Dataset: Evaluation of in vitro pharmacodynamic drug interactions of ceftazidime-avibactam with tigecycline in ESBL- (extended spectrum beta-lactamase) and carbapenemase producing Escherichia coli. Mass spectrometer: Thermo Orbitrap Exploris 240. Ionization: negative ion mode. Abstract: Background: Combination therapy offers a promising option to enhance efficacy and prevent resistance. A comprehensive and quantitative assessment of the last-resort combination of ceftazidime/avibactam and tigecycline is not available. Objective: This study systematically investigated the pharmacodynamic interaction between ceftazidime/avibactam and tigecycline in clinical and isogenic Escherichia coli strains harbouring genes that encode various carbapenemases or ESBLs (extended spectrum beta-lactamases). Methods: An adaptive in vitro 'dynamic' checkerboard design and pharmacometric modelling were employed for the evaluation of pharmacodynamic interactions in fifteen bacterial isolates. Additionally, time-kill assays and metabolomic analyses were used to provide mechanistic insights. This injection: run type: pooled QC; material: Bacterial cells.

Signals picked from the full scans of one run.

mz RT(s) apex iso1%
121.0520 1171 3.1e5 -
147.0677 1171 3.0e5 -
136.0517 1171 3.0e5 -
150.0674 1171 2.8e5 -
134.0361 1171 2.7e5 -
116.0255 1171 2.6e5 -
175.0627 1171 2.6e5 -
122.0361 1171 2.5e5 -
172.0630 1171 2.5e5 -
144.0568 1171 2.4e5 -
110.0360 1171 2.4e5 -
189.0783 1171 2.3e5 -
95.0251 1171 2.2e5 -
90.0098 1171 2.1e5 -
96.0567 1171 2.1e5 -
107.0251 1171 2.1e5 -
104.0255 1171 2.1e5 -
225.0896 1171 2.1e5 12
200.0943 1171 2.0e5 -
146.0725 1171 2.0e5 -
134.0725 1171 1.9e5 -
138.0674 1171 1.9e5 -
161.0834 1171 1.9e5 -
162.0674 1171 1.9e5 -
183.0678 1171 1.7e5 -
79.0302 1171 1.7e5 -
184.0630 1171 1.7e5 -
212.0943 1171 1.7e5 -
108.0204 1171 1.6e5 -
187.0627 1171 1.6e5 -
108.0568 1171 1.5e5 -
161.0470 1171 1.4e5 -
156.0568 1171 1.4e5 -
196.0630 1171 1.4e5 -
173.0470 1171 1.3e5 -
81.0458 1171 1.3e5 -
169.0521 1171 1.2e5 -
149.0470 1171 1.2e5 -
93.0094 1171 1.2e5 -
121.0408 1171 1.2e5 -
188.0943 1171 1.1e5 -
160.0517 1171 1.1e5 -
160.0630 1171 1.1e5 -
134.0599 1171 1.0e5 -
158.0725 1171 1.0e5 -
142.0412 1171 1.0e5 -
99.0200 1171 9.9e4 -
178.0623 1171 9.3e4 -
137.0357 1171 9.2e4 -
191.0940 1171 8.6e4 -
155.0365 1171 8.2e4 -
158.0473 1171 8.1e4 -
230.1048 1171 8.0e4 -
143.0364 1171 8.0e4 -
107.0364 1174 1.1e6 -
145.0521 1174 1.0e6 -
124.0517 1174 7.2e5 -
130.0411 1174 6.0e5 -
118.0411 1174 4.6e5 -
131.0364 1174 4.6e5 -
148.0517 1174 3.8e5 -
136.0517 1174 3.1e5 -
116.0255 1174 2.3e5 -
104.0255 1174 1.9e5 -
108.0204 1174 1.5e5 -
171.8320 1175 1.4e5 -
83.0251 1176 2.0e6 -
198.0786 1177 3.6e5 -
66.0098 1177 3.5e5 -
213.0895 1177 2.9e5 -
90.0098 1177 2.7e5 -
210.0786 1177 2.1e5 -
183.0677 1177 1.8e5 -
156.0569 1177 1.3e5 -
169.0521 1177 1.2e5 -
196.0630 1177 1.2e5 -
243.1000 1177 8.9e4 -
85.0295 1179 2.3e5 -
171.8319 1182 1.7e5 -
65.0145 1183 1.6e6 -
109.0408 1184 1.6e6 4
107.0364 1184 1.4e6 4
91.0302 1184 1.3e6 4
145.0521 1184 1.2e6 -
124.0517 1184 8.6e5 -
132.0568 1184 8.4e5 -
68.0142 1184 7.3e5 -
92.0255 1184 7.2e5 4
130.0411 1184 7.0e5 6
120.0568 1184 6.7e5 5
131.0364 1184 6.4e5 5
159.0677 1184 5.6e5 -
118.0411 1184 5.2e5 -
133.0521 1184 5.1e5 6
105.0459 1184 4.5e5 -
67.0302 1184 4.3e5 -
82.0299 1184 4.1e5 -
66.0098 1184 3.8e5 -
121.0520 1184 3.8e5 -
136.0517 1184 3.7e5 -
148.0517 1184 3.6e5 -
123.0565 1184 3.6e5 -
97.0408 1184 3.5e5 -
147.0677 1184 3.4e5 -
65.9986 1184 3.4e5 -
134.0361 1184 3.4e5 -
150.0674 1184 3.0e5 -
90.0098 1184 3.0e5 -
122.0361 1184 2.8e5 -
110.0360 1184 2.7e5 -
138.0674 1184 2.7e5 -
116.0255 1184 2.6e5 -
107.0251 1184 2.5e5 -
104.0255 1184 2.4e5 -
144.0568 1184 2.4e5 -
95.0251 1184 2.4e5 -
134.0725 1184 2.3e5 11
96.0568 1184 1.9e5 -
108.0568 1184 1.8e5 -
108.0204 1184 1.7e5 -
146.0725 1184 1.7e5 -
69.0095 1184 1.4e5 -
121.0408 1184 1.3e5 -
81.0458 1184 1.3e5 -
149.0470 1184 1.3e5 -
156.0568 1184 1.2e5 -
158.0473 1184 1.2e5 -
93.0095 1184 1.1e5 -
169.0521 1184 1.1e5 -
117.0207 1184 9.8e4 -
142.0412 1184 9.7e4 -
146.0361 1184 9.4e4 -
160.0630 1184 9.0e4 -
137.0357 1184 9.0e4 -
134.0599 1184 8.9e4 -
155.0365 1184 8.5e4 -
163.9083 1184 7.9e4 -
61.0181 1187 2.0e6 -
131.0364 1188 4.2e5 -
135.0677 1188 8.5e4 -
79.0302 1189 1.5e5 -
65.0145 1192 2.0e6 -
107.0364 1192 8.8e5 -
130.0412 1192 4.1e5 -
131.0364 1192 3.5e5 -
116.0255 1192 1.4e5 -
61.0181 1197 2.0e6 -
61.9890 1198 8.7e4 -
